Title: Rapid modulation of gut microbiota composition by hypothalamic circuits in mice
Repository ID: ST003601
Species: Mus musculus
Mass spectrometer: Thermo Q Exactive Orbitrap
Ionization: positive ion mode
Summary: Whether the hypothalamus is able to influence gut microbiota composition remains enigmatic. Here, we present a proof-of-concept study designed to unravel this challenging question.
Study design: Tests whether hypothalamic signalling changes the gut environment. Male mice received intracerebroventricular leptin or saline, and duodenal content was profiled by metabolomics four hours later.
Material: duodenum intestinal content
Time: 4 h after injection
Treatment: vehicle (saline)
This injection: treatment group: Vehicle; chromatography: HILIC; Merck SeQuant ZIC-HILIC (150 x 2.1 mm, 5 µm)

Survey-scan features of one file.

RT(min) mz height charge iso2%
4.89 150.038 5.7e4 - -
4.89 168.084 5.5e4 - -
4.89 150.055 5.2e4 - -
4.89 140.107 5.2e4 - -
4.89 109.072 4.2e4 - -
4.89 645.361 4.2e4 - -
4.89 132.077 4.1e4 - -
4.95 118.086 1.3e6 - -
4.95 74.096 1.1e6 - -
4.95 176.164 7.9e5 1 -
4.95 206.084 4.7e5 1 -
4.95 156.138 3.6e5 1 -
4.95 740.522 3.4e5 1 30
4.95 120.081 3.2e5 - -
4.95 361.171 2.0e5 - -
4.95 432.383 1.8e5 1 -
4.95 136.112 1.7e5 - -
4.95 450.393 1.5e5 - -
4.95 174.185 1.3e5 - -
4.95 192.138 1.3e5 - -
4.95 757.548 1.2e5 1 -
4.95 240.196 1.2e5 - -
4.95 144.065 1.2e5 - -
4.95 470.261 1.2e5 - -
4.95 184.060 9.3e4 - -
4.95 409.244 8.9e4 - -
4.95 187.108 8.6e4 - -
4.95 274.139 7.2e4 - -
4.95 269.149 7.1e4 - -
4.95 170.081 5.8e4 - -
4.95 121.065 5.6e4 - -
4.95 390.321 5.2e4 - -
4.95 291.101 5.2e4 - -
4.95 166.065 4.8e4 - -
4.95 406.270 4.6e4 - -
4.95 759.563 4.5e4 - -
4.95 229.154 4.5e4 - -
4.95 199.180 4.4e4 - -
4.95 95.063 4.4e4 - -
4.95 314.341 4.4e4 - -
4.95 498.324 4.2e4 - -
4.95 144.081 4.1e4 - -
4.95 297.156 3.9e4 - -
4.95 152.082 3.7e4 - -
5.00 138.091 4.5e5 1 -
5.00 60.045 4.1e5 - -
5.00 205.097 3.4e5 - -
5.00 194.154 3.3e5 - -
5.00 208.064 2.3e5 - -
5.00 512.468 2.3e5 - -
5.00 514.283 2.3e5 - -
5.00 306.279 1.4e5 1 -
5.00 333.217 1.4e5 - -
5.00 124.076 1.3e5 - -
5.00 716.521 1.2e5 1 -
5.00 210.112 7.6e4 - -
5.00 892.436 6.2e4 - -
5.00 332.145 5.3e4 - -
5.00 244.227 5.0e4 - -
5.00 581.328 3.8e4 - -
5.00 172.133 3.8e4 - -
5.00 156.102 3.7e4 - -
5.00 156.065 3.7e4 - -
5.00 126.128 3.6e4 - -
5.06 176.118 5.5e5 1 -
5.06 214.180 4.2e5 - -
5.06 166.123 3.0e5 1 -
5.06 284.149 1.6e5 - -
5.06 466.316 1.3e5 - -
5.06 293.113 1.2e5 - -
5.06 223.144 1.2e5 - -
5.06 286.237 7.0e4 - -
5.06 161.107 6.1e4 - -
5.06 225.123 4.8e4 - -
5.11 456.406 9.4e5 - -
5.11 245.077 3.8e5 - -
5.11 472.342 3.3e5 - -
5.11 113.034 3.1e5 - -
5.11 243.170 3.0e5 - -
5.11 180.138 2.6e5 - -
5.11 777.395 1.7e5 1 -
5.17 194.067 1.5e6 1 -
5.17 450.358 1.3e6 1 -
5.17 414.321 1.2e6 - -
5.17 446.326 8.7e5 - -
5.17 83.081 3.2e5 - -
5.17 440.373 2.4e5 - -
5.17 154.038 2.3e5 - -
5.17 668.332 2.0e5 - -
5.17 190.107 1.7e5 - -
5.17 146.154 1.3e5 - -
5.17 144.138 1.2e5 - -
5.17 110.035 1.1e5 - -
5.17 515.286 9.1e4 - -
5.17 222.149 6.3e4 - -
5.17 257.113 5.4e4 - -
5.17 112.087 4.5e4 - -
5.17 71.060 4.1e4 - -
5.17 143.118 3.7e4 - -
5.17 658.322 3.6e4 - -
